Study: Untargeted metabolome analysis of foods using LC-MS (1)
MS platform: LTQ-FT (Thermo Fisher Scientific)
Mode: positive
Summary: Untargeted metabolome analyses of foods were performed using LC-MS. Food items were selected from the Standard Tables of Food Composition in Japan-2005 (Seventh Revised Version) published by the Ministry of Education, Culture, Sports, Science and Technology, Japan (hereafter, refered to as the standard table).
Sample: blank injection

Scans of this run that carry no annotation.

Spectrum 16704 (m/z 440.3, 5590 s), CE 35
{"peakList": [[192.7,97],[211.1,77],[272.2,215],[278.3,139],[287.1,59],[298.4,124],[338.2,279],[339.5,117],[348.5,54],[353.4,310],[356.3,69],[368.2,47],[382.3,182],[385.6,143],[393.7,47],[395.5,151],[398.0,52],[399.1,73],[404.6,365],[409.2,117],[422.2,999],[423.1,186]]}

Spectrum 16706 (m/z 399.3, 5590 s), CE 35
{"peakList": [[142.8,57],[157.3,287],[170.9,134],[215.3,133],[217.8,65],[241.1,39],[251.1,81],[255.2,70],[256.1,110],[277.1,39],[294.9,103],[297.2,78],[298.3,131],[301.3,39],[311.2,136],[325.4,31],[338.6,78],[357.8,211],[360.8,39],[363.2,263],[381.3,999],[382.3,213]]}

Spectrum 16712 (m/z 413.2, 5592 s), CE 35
{"peakList": [[178.4,83],[217.1,125],[228.0,93],[235.1,38],[247.6,124],[252.9,70],[265.5,55],[276.1,90],[291.3,201],[300.3,82],[301.4,52],[303.2,94],[325.4,130],[326.0,137],[339.5,76],[369.5,261],[372.2,114],[377.3,153],[382.4,141],[384.9,58],[394.8,403],[395.4,999]]}

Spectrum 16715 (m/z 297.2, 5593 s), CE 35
{"peakList": [[139.0,33],[153.0,22],[197.0,47],[211.0,31],[221.2,23],[237.3,24],[239.2,87],[261.3,25],[279.2,999]]}

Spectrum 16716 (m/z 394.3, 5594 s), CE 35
{"peakList": [[131.2,373],[145.2,188],[150.1,166],[187.1,213],[189.0,227],[194.8,118],[209.1,447],[217.1,669],[253.1,83],[267.9,441],[279.6,157],[282.3,234],[295.0,199],[332.4,840],[341.3,225],[352.8,590],[362.8,452],[363.4,220],[367.1,176],[376.3,999],[377.2,182]]}

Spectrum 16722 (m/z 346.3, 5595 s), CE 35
{"peakList": [[123.2,136],[135.1,229],[168.7,105],[181.0,840],[187.1,290],[196.2,198],[197.3,264],[210.3,208],[223.4,115],[237.2,126],[249.2,515],[251.1,411],[261.5,274],[275.1,85],[279.4,999],[293.3,253],[304.9,408],[310.6,348],[328.2,657],[329.0,247]]}

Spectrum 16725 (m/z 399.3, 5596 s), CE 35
{"peakList": [[138.9,66],[193.0,80],[211.2,30],[213.8,28],[214.7,47],[227.9,161],[239.3,142],[241.3,28],[255.2,59],[256.1,33],[269.2,106],[284.3,45],[289.3,91],[305.4,26],[312.2,113],[329.1,73],[339.1,165],[350.2,60],[363.3,149],[368.0,70],[381.2,999],[382.3,418]]}

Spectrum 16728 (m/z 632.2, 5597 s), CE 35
{"peakList": [[238.2,839],[255.1,303],[281.2,345],[312.4,514],[342.1,449],[365.2,624],[505.5,379],[568.0,873],[579.2,999],[585.8,465],[595.3,513],[596.7,853],[613.6,394]]}

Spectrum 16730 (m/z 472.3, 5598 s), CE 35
{"peakList": [[182.9,209],[199.3,179],[201.0,257],[209.0,235],[211.3,290],[253.2,436],[285.1,163],[291.1,250],[300.2,207],[337.5,132],[351.6,184],[412.9,162],[423.5,484],[426.3,689],[427.2,179],[431.1,294],[436.7,176],[440.7,240],[448.8,168],[453.7,817],[454.5,999],[455.4,205]]}

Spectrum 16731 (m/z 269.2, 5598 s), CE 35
{"peakList": [[94.9,119],[109.0,315],[121.1,89],[123.1,277],[127.1,303],[135.0,57],[137.0,222],[140.9,45],[149.1,87],[151.1,157],[155.1,42],[168.9,45],[177.2,210],[191.3,116],[210.9,50],[223.1,62],[225.2,173],[227.1,76],[232.6,60],[233.3,759],[241.2,82],[251.1,999]]}

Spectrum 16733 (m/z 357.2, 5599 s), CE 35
{"peakList": [[137.1,36],[149.3,46],[233.2,22],[243.0,30],[247.3,46],[251.2,179],[264.6,79],[265.3,158],[323.6,32],[341.3,999]]}

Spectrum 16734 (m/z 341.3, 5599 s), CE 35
{"peakList": [[121.2,22],[135.1,26],[169.2,55],[172.9,52],[175.2,21],[183.2,52],[211.0,38],[227.2,21],[244.0,22],[247.3,22],[287.5,24],[305.2,54],[313.5,42],[323.3,999]]}

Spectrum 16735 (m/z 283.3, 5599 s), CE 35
{"peakList": [[101.0,60],[111.2,46],[121.1,58],[133.3,36],[135.0,91],[151.1,40],[156.8,132],[163.2,70],[165.1,59],[169.1,123],[171.3,56],[189.5,70],[199.0,60],[213.0,35],[225.0,217],[227.1,114],[237.2,46],[239.1,174],[241.4,52],[247.2,497],[255.2,44],[265.2,999]]}

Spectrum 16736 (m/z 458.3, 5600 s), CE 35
{"peakList": [[156.2,175],[179.2,210],[208.1,108],[215.3,241],[224.8,136],[286.8,404],[296.5,93],[337.3,568],[349.6,70],[366.2,126],[387.9,151],[389.3,55],[398.9,101],[404.9,116],[408.2,239],[440.2,999],[440.9,229]]}

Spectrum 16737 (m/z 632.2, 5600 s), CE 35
{"peakList": [[327.2,95],[390.4,125],[479.4,188],[489.1,75],[530.5,151],[534.5,172],[579.0,999],[583.4,325],[588.5,235],[596.4,291],[597.0,297],[613.3,111],[614.0,122]]}

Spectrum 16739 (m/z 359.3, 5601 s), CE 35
{"peakList": [[233.1,24],[247.3,62],[251.1,258],[265.3,103],[271.0,30],[315.3,22],[341.3,999],[342.3,24]]}

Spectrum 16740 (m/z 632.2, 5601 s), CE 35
{"peakList": [[251.0,89],[265.3,319],[273.0,112],[279.1,79],[290.9,150],[395.3,94],[402.9,153],[414.5,143],[457.6,126],[504.7,163],[516.1,56],[540.9,83],[564.4,152],[571.5,119],[573.0,107],[579.1,999],[588.5,132],[595.9,113],[596.9,756],[613.0,104],[613.6,480],[614.4,620]]}

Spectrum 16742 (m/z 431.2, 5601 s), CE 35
{"peakList": [[194.8,87],[223.1,215],[253.0,180],[280.1,103],[282.9,158],[284.7,490],[287.6,162],[301.1,194],[303.2,147],[309.5,157],[321.2,140],[342.2,69],[345.0,69],[351.4,61],[359.4,154],[384.5,113],[389.8,208],[397.4,756],[399.9,192],[413.0,999]]}

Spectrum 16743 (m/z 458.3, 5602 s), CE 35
{"peakList": [[142.0,475],[181.1,605],[239.1,144],[249.5,252],[259.4,289],[279.0,175],[281.4,128],[289.1,97],[292.0,144],[333.4,175],[364.8,144],[377.1,144],[387.2,190],[395.0,761],[408.0,115],[409.5,237],[417.3,314],[421.8,112],[426.7,147],[440.1,999],[441.1,588],[458.1,178]]}

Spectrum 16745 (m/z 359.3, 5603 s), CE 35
{"peakList": [[134.9,31],[205.2,25],[211.0,23],[247.2,51],[251.4,237],[265.3,187],[303.3,41],[315.5,21],[323.9,36],[327.9,56],[341.3,999]]}

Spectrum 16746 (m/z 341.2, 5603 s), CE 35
{"peakList": [[157.1,26],[159.0,24],[173.0,36],[183.0,40],[210.8,53],[217.0,22],[233.9,40],[247.1,47],[281.4,31],[299.1,27],[305.3,23],[323.4,999]]}

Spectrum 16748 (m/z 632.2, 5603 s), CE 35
{"peakList": [[258.2,424],[398.3,231],[399.4,245],[403.1,523],[430.2,117],[430.9,220],[446.0,272],[463.3,323],[577.7,199],[579.6,999],[580.3,263],[592.0,120],[597.7,199],[615.7,322]]}

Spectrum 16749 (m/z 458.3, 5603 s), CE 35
{"peakList": [[147.1,171],[153.0,224],[205.4,166],[215.3,197],[220.4,237],[241.4,158],[279.4,184],[334.3,120],[364.1,131],[389.3,206],[391.3,194],[394.6,226],[402.9,197],[409.2,120],[412.3,223],[416.2,131],[422.4,446],[426.2,111],[436.0,115],[439.2,315],[440.0,999],[441.2,499]]}

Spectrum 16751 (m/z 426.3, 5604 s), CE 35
{"peakList": [[129.0,39],[213.3,45],[234.2,37],[252.4,45],[263.7,44],[281.1,69],[284.2,40],[321.2,54],[327.3,44],[328.2,73],[339.3,122],[357.4,147],[378.1,93],[381.3,159],[381.9,113],[390.6,70],[395.7,196],[398.4,64],[407.4,212],[408.1,999],[409.2,62],[411.2,77]]}

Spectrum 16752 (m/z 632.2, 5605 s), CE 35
{"peakList": [[206.9,67],[220.4,58],[267.2,65],[279.9,63],[356.9,128],[364.2,91],[397.5,134],[415.3,118],[429.4,152],[445.8,145],[471.1,77],[505.2,90],[515.7,180],[523.1,122],[546.0,220],[580.0,999],[586.3,112],[587.4,145],[597.0,198],[597.6,272],[614.8,115],[615.4,69]]}

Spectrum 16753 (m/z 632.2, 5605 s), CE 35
{"peakList": [[290.8,369],[331.7,90],[335.0,103],[361.6,122],[373.2,245],[402.1,179],[429.4,119],[471.4,332],[581.0,999],[588.7,128],[590.8,59],[598.4,949],[599.2,170],[615.4,276],[616.4,290],[617.3,480]]}

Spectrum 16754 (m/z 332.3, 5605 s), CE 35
{"peakList": [[93.5,42],[95.1,218],[105.1,123],[121.2,78],[209.3,73],[215.3,96],[227.2,117],[241.0,315],[243.1,101],[255.0,78],[261.2,67],[272.3,87],[273.6,83],[279.3,660],[283.1,598],[287.5,62],[296.2,141],[297.2,79],[300.5,118],[301.4,117],[314.8,999],[315.4,71]]}

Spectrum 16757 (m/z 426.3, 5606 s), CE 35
{"peakList": [[163.0,47],[209.2,71],[249.2,52],[260.1,40],[281.0,153],[309.1,52],[339.3,228],[341.5,84],[349.1,61],[357.1,268],[359.2,35],[361.5,123],[364.4,39],[367.3,152],[373.2,44],[390.4,302],[391.6,107],[393.1,41],[395.2,77],[399.3,91],[405.5,39],[408.1,999]]}

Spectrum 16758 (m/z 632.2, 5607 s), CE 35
{"peakList": [[224.7,77],[342.1,91],[413.6,34],[429.2,29],[430.9,55],[475.6,44],[497.4,36],[505.6,81],[529.5,57],[564.3,47],[567.3,45],[569.6,75],[579.9,999],[587.8,46],[591.3,33],[597.1,373],[597.9,635],[599.9,68],[612.0,129],[614.7,183],[615.6,155],[616.4,107]]}

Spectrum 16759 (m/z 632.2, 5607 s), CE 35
{"peakList": [[268.7,238],[279.2,160],[338.4,251],[372.1,401],[390.9,147],[530.8,133],[580.8,672],[581.5,146],[582.3,347],[598.5,282],[603.5,603],[615.3,243],[616.4,999],[626.3,282]]}

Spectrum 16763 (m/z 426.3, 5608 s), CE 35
{"peakList": [[135.2,59],[200.2,152],[245.5,48],[249.9,45],[271.9,289],[281.3,187],[282.5,60],[294.9,60],[306.1,69],[314.5,109],[325.5,67],[332.0,102],[354.1,143],[355.0,57],[367.2,173],[377.2,52],[380.6,235],[390.5,188],[391.4,53],[393.9,55],[395.1,285],[408.1,999]]}

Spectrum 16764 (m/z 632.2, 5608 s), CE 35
{"peakList": [[237.1,118],[243.0,74],[281.2,58],[283.2,90],[287.2,319],[385.5,191],[399.4,85],[491.2,111],[500.1,149],[507.1,123],[531.6,74],[545.2,60],[581.0,999],[588.1,45],[597.7,240],[598.7,846],[617.7,354]]}

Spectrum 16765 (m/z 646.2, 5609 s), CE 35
{"peakList": [[325.0,223],[355.3,212],[371.1,511],[430.9,115],[451.8,178],[489.3,203],[504.9,73],[579.3,999],[596.8,397]]}

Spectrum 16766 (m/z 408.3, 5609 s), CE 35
{"peakList": [[121.0,157],[173.1,54],[175.4,62],[239.3,98],[251.3,102],[253.5,42],[265.1,123],[287.2,260],[341.2,75],[355.0,100],[359.0,338],[361.4,118],[367.3,54],[373.3,56],[377.2,125],[390.4,999],[391.3,375]]}

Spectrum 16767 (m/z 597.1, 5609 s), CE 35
{"peakList": [[282.5,62],[298.9,112],[308.4,93],[348.0,65],[379.3,74],[385.3,82],[429.7,104],[452.6,175],[507.4,237],[508.2,71],[509.6,116],[523.2,65],[536.6,198],[539.7,106],[551.2,108],[552.5,65],[553.4,87],[560.9,103],[562.0,65],[578.5,999],[579.4,906],[592.8,209]]}

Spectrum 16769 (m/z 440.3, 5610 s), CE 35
{"peakList": [[133.3,368],[149.2,299],[151.1,230],[179.0,260],[183.2,345],[188.9,318],[214.2,181],[215.6,618],[235.2,231],[241.2,183],[245.4,336],[277.6,459],[291.3,196],[313.4,308],[320.2,246],[334.5,265],[339.1,281],[366.1,358],[370.3,416],[409.1,561],[422.1,999],[423.3,449]]}

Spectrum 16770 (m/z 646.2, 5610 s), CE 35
{"peakList": [[267.0,27],[281.3,48],[341.0,48],[355.2,127],[357.0,157],[371.1,179],[407.3,34],[415.2,31],[430.9,79],[444.7,32],[448.7,27],[455.5,33],[504.8,54],[505.4,28],[563.0,190],[579.0,999],[596.6,143],[599.1,24],[601.7,29],[610.4,52],[627.4,86],[628.1,41]]}

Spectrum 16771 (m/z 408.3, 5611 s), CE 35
{"peakList": [[165.0,151],[173.2,171],[197.9,159],[201.3,420],[217.2,209],[239.3,164],[265.3,155],[267.3,106],[279.2,268],[287.0,312],[323.4,269],[341.1,255],[342.9,163],[350.4,140],[359.1,712],[362.2,319],[372.2,281],[373.0,73],[377.5,99],[390.1,474],[391.2,999]]}

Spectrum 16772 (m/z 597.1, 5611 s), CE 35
{"peakList": [[228.3,62],[230.2,104],[235.1,69],[307.5,97],[345.3,243],[361.3,92],[368.5,144],[371.8,67],[375.0,95],[401.7,83],[430.9,61],[443.6,78],[467.9,75],[499.6,70],[533.1,63],[543.0,64],[552.0,107],[560.2,61],[568.7,182],[579.0,999],[579.6,93],[597.2,81]]}

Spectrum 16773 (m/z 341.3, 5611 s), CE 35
{"peakList": [[111.1,46],[146.8,23],[209.1,42],[227.1,23],[227.9,31],[229.1,21],[231.1,33],[270.1,54],[297.2,31],[305.2,24],[325.2,999],[326.0,30],[327.3,25]]}

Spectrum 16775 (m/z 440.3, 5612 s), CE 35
{"peakList": [[242.1,999],[271.1,698],[281.3,564],[341.2,903],[409.4,279]]}

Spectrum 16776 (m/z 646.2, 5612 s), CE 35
{"peakList": [[166.6,28],[227.6,52],[283.3,39],[297.1,22],[341.0,30],[355.1,271],[357.0,171],[371.2,136],[408.5,49],[415.4,129],[431.1,29],[470.4,43],[505.0,115],[513.2,32],[563.1,241],[578.9,999],[596.8,111],[597.4,35],[610.7,59],[627.6,78]]}

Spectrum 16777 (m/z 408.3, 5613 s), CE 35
{"peakList": [[131.1,311],[159.0,253],[207.3,611],[367.1,999],[390.4,998],[391.1,253]]}

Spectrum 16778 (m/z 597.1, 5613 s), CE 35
{"peakList": [[375.8,218],[413.1,228],[551.0,243],[552.4,282],[578.5,999],[579.2,284]]}

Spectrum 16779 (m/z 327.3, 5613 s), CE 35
{"peakList": [[130.2,22],[174.1,21],[200.0,61],[214.1,52],[228.5,46],[249.0,25],[250.3,42],[254.2,21],[279.0,42],[292.1,118],[297.1,242],[310.2,999],[311.1,46]]}

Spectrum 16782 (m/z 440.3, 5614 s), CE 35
{"peakList": [[173.2,85],[225.2,82],[227.2,49],[268.8,61],[287.2,94],[289.0,102],[300.1,56],[313.2,88],[326.0,61],[327.3,57],[347.3,75],[353.2,323],[371.2,71],[372.2,73],[373.2,51],[392.1,73],[394.0,144],[398.3,53],[405.4,151],[422.2,999],[423.3,94],[425.2,90]]}

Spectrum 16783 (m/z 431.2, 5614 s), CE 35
{"peakList": [[184.9,289],[195.1,160],[201.0,102],[210.9,150],[228.1,149],[252.8,90],[268.8,262],[276.1,181],[279.3,114],[330.7,270],[331.3,150],[339.3,125],[343.0,483],[366.3,118],[371.3,201],[381.5,98],[395.3,225],[397.4,999],[399.5,125],[408.2,128],[413.1,382],[414.0,226]]}

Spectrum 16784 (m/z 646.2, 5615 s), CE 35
{"peakList": [[207.3,41],[226.6,44],[294.5,54],[300.5,42],[355.4,39],[359.5,43],[368.1,63],[370.8,77],[372.1,215],[415.2,39],[419.9,48],[432.1,90],[441.4,57],[487.5,37],[506.0,128],[546.5,45],[564.1,82],[574.0,56],[580.0,999],[597.5,118],[629.4,231],[630.5,55]]}

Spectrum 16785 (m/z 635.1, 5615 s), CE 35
{"peakList": [[257.2,165],[323.3,103],[364.4,85],[402.9,210],[406.0,232],[427.2,240],[465.0,160],[490.6,184],[511.6,110],[549.5,122],[574.2,210],[575.5,320],[582.0,371],[594.0,137],[599.8,999],[604.2,117],[608.2,283],[611.0,303],[617.4,806],[618.4,176],[620.4,565],[634.8,103]]}

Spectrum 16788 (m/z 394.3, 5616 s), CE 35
{"peakList": [[143.0,441],[147.3,194],[168.9,579],[171.2,232],[185.1,110],[187.1,334],[266.9,138],[298.7,215],[307.3,330],[325.3,266],[327.3,712],[353.0,241],[358.9,930],[374.0,204],[376.8,999],[377.6,79],[394.6,165]]}

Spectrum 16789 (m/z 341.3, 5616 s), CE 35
{"peakList": [[101.0,29],[108.8,38],[111.0,20],[175.2,21],[189.0,24],[210.9,70],[213.4,25],[215.2,31],[227.0,21],[235.1,21],[249.3,23],[269.4,71],[316.0,22],[325.2,999],[326.2,23],[334.3,28]]}

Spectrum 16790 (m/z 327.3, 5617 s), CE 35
{"peakList": [[143.1,22],[169.1,28],[214.3,59],[228.1,60],[234.3,42],[239.0,26],[242.0,21],[249.7,63],[250.3,53],[271.2,22],[279.3,71],[281.8,49],[292.1,124],[297.3,143],[310.2,999],[311.2,133]]}

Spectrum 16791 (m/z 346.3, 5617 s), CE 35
{"peakList": [[112.9,76],[130.1,67],[137.1,89],[169.1,185],[170.3,114],[189.0,127],[190.2,178],[199.2,185],[207.9,98],[211.2,120],[225.1,69],[239.4,130],[262.2,102],[275.2,183],[279.1,350],[293.2,167],[295.1,81],[310.7,287],[311.3,170],[315.2,62],[328.1,999],[329.1,459]]}

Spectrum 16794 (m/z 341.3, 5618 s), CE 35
{"peakList": [[132.7,62],[153.2,38],[169.0,24],[211.3,50],[271.4,30],[281.3,29],[297.3,60],[300.8,20],[301.6,35],[315.4,29],[317.9,21],[325.4,999]]}

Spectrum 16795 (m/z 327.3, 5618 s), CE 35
{"peakList": [[165.1,20],[198.1,21],[214.1,26],[228.0,40],[279.2,75],[292.2,67],[297.1,175],[310.3,999],[311.1,56]]}

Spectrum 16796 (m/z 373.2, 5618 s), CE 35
{"peakList": [[155.1,34],[171.2,34],[175.0,26],[181.0,34],[215.0,32],[225.3,33],[237.4,30],[239.2,40],[271.3,47],[275.4,40],[279.3,162],[281.1,69],[299.3,27],[314.2,26],[327.1,35],[331.3,28],[337.3,132],[338.3,38],[354.4,440],[355.3,999],[356.4,46],[357.1,58]]}

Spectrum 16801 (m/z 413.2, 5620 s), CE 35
{"peakList": [[177.3,150],[199.2,357],[221.1,168],[230.2,149],[235.2,224],[251.4,217],[255.3,520],[265.2,191],[276.6,153],[293.3,354],[305.5,153],[319.2,546],[321.1,236],[326.0,136],[326.9,168],[328.7,269],[339.1,198],[353.2,160],[354.0,156],[378.1,163],[395.2,999],[399.3,257]]}

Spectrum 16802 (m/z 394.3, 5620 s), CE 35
{"peakList": [[172.8,331],[183.0,999],[187.5,665],[199.0,328],[214.9,206],[223.1,418],[229.8,191],[231.3,290],[282.2,254],[299.1,552],[343.0,593],[346.5,153],[358.7,704],[362.5,401],[376.3,519],[377.5,912]]}

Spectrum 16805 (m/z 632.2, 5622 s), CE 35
{"peakList": [[265.0,103],[355.0,58],[371.0,162],[379.4,139],[400.4,49],[406.1,55],[415.2,79],[445.1,227],[449.2,78],[504.5,60],[505.4,53],[511.6,71],[519.4,97],[547.7,129],[568.4,83],[578.5,148],[579.1,588],[592.1,59],[596.5,999],[597.5,62],[613.6,202],[614.4,138]]}

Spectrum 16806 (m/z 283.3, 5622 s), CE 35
{"peakList": [[97.0,56],[101.1,73],[109.0,66],[115.0,44],[121.1,66],[123.1,87],[135.1,134],[136.6,42],[149.2,73],[157.1,56],[165.0,102],[166.6,59],[169.2,50],[177.0,93],[185.1,61],[213.1,44],[224.9,317],[236.9,45],[239.2,68],[247.3,355],[255.2,44],[265.3,999]]}

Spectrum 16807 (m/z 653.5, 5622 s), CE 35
{"peakList": [[201.0,21],[247.1,28],[255.2,27],[357.0,34],[383.1,23],[387.4,50],[389.6,25],[397.5,32],[404.5,24],[406.8,118],[409.5,25],[425.4,45],[431.5,22],[443.4,87],[445.1,41],[563.4,41],[593.5,55],[599.5,55],[623.6,26],[635.4,999],[636.2,103],[639.3,31]]}

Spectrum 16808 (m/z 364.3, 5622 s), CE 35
{"peakList": [[194.9,239],[205.2,179],[225.2,271],[237.6,192],[241.1,167],[253.3,247],[268.7,162],[293.2,156],[301.0,184],[315.5,152],[318.2,372],[319.8,175],[322.8,117],[328.2,486],[329.0,441],[333.4,261],[337.1,144],[343.4,209],[346.1,999],[347.1,650],[355.4,223],[357.0,138]]}

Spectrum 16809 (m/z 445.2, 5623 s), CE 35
{"peakList": [[166.8,279],[185.9,265],[219.4,153],[255.2,315],[267.3,235],[283.5,352],[289.2,136],[297.2,405],[303.4,248],[309.4,405],[321.2,127],[323.3,279],[357.2,163],[358.3,171],[371.1,331],[409.7,131],[411.6,138],[414.5,217],[424.2,186],[426.4,237],[427.6,999],[429.1,309]]}
